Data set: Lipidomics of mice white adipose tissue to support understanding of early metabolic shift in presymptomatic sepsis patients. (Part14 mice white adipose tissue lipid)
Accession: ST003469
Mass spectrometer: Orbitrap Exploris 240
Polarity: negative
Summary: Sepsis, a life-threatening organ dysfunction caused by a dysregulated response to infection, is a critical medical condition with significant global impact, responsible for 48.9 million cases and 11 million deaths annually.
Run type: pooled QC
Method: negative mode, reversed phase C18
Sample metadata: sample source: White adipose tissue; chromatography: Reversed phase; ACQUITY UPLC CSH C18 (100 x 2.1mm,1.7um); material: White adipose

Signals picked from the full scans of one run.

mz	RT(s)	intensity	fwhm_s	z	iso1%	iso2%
225.025	38	8.5e5	5	-	-	-
507.983	38	7.7e5	4	1	38	23
228.960	38	6.7e5	6	-	-	-
365.904	38	6.5e5	5	1	22	67
387.000	38	5.1e5	4	1	29	-
497.954	38	4.9e5	4	1	37	62
469.941	38	3.8e5	3	-	-	-
330.926	38	3.7e5	5	-	-	-
340.955	38	3.1e5	5	-	-	-
309.963	39	2.3e6	6	1	14	11
535.996	39	2.0e6	5	1	48	26
375.932	39	1.7e6	5	1	19	36
385.961	39	1.3e6	5	1	24	17
224.027	39	1.1e6	5	-	-	-
431.985	39	8.2e5	5	1	27	-
241.039	39	7.9e5	5	-	-	-
479.030	39	6.5e5	4	1	39	23
282.010	39	5.9e5	6	-	-	-
299.027	39	5.5e5	5	-	-	-
230.958	39	4.3e5	5	-	-	-
403.031	39	4.0e5	5	1	22	-
421.956	39	3.4e5	5	1	35	55
289.906	39	3.3e5	6	-	-	-
405.925	39	3.1e5	4	1	35	36
384.000	40	1.6e6	4	1	33	13
459.998	40	1.4e6	4	1	36	21
319.080	40	1.3e6	6	1	16	-
301.931	40	6.6e5	6	1	17	-
283.006	40	5.4e5	5	-	-	-
299.934	41	1.6e6	6	-	-	-
610.015	41	9.2e5	5	1	43	-
411.979	43	6.2e5	4	1	27	-
534.017	43	5.1e5	4	-	-	-
439.922	43	4.4e5	3	-	-	-
401.950	43	4.0e5	3	-	-	-
407.939	43	3.4e5	3	-	-	-
213.056	44	3.1e6	3	1	13	-
300.963	44	2.7e6	5	1	13	76
400.859	44	6.8e5	4	-	-	-
398.861	44	4.8e5	4	-	-	-
371.041	44	4.3e5	6	-	-	-
402.856	44	4.0e5	4	-	-	-
743.999	44	3.5e5	6	-	-	-
481.962	44	3.2e5	3	-	-	-
612.016	44	3.1e5	5	-	-	-
299.043	44	2.5e6	3	1	19	-
433.006	44	9.9e5	5	1	23	-
323.969	44	9.1e5	4	-	-	-
420.250	44	6.6e5	4	-	-	-
267.002	44	6.2e5	5	-	-	-
686.013	44	6.0e5	3	1	51	-
304.958	44	4.9e5	4	-	-	-
363.042	44	4.5e5	3	-	-	-
325.967	44	4.4e5	5	-	-	-
210.884	44	4.3e5	6	-	-	-
253.145	44	3.9e5	3	-	-	-
579.083	44	3.7e5	4	-	-	-
520.268	44	3.4e5	3	-	-	-
315.058	45	2.0e6	3	1	29	12
317.037	45	1.5e6	4	1	18	-
373.045	45	1.1e6	4	1	32	-
395.005	45	6.3e5	3	-	-	-
374.245	45	5.8e5	3	-	-	-
397.003	45	5.6e5	2	-	-	-
351.034	45	5.2e5	3	-	-	-
335.117	45	4.7e5	4	-	-	-
489.972	45	4.3e5	8	-	-	-
209.155	45	4.0e5	3	-	-	-
606.040	45	3.6e5	5	-	-	-
226.007	46	2.4e6	3	1	8	-
224.027	46	2.2e6	5	1	9	-
484.915	46	1.8e6	6	1	36	30
227.004	46	1.7e6	3	-	-	-
433.964	46	1.2e6	5	1	38	19
357.013	46	1.1e6	3	-	-	-
203.087	46	1.0e6	8	-	-	-
240.059	46	9.2e5	5	-	-	-
375.024	46	9.0e5	6	1	24	-
487.913	46	8.6e5	4	1	39	-
241.056	46	6.3e5	6	-	-	-
474.886	46	5.2e5	7	-	-	-
358.013	46	5.1e5	5	-	-	-
203.074	46	4.7e5	8	-	-	-
329.030	46	4.6e5	5	-	-	-
361.063	46	4.4e5	3	-	-	-
339.056	46	4.0e5	4	-	-	-
476.011	46	3.9e5	5	-	-	-
447.063	46	3.9e5	3	-	-	-
519.946	46	3.8e5	8	1	40	-
398.034	46	3.6e5	5	-	-	-
459.980	46	2.3e6	3	1	28	-
338.984	46	2.0e6	4	1	18	-
503.084	46	1.7e6	4	1	48	26
328.956	46	6.0e5	5	-	-	-
405.011	46	4.1e5	5	-	-	-
423.935	46	4.0e5	5	-	-	-
530.042	47	1.6e6	4	1	47	-
449.951	47	1.6e6	3	1	30	43
381.986	47	1.5e6	5	1	24	-
371.958	47	8.2e5	5	1	26	-
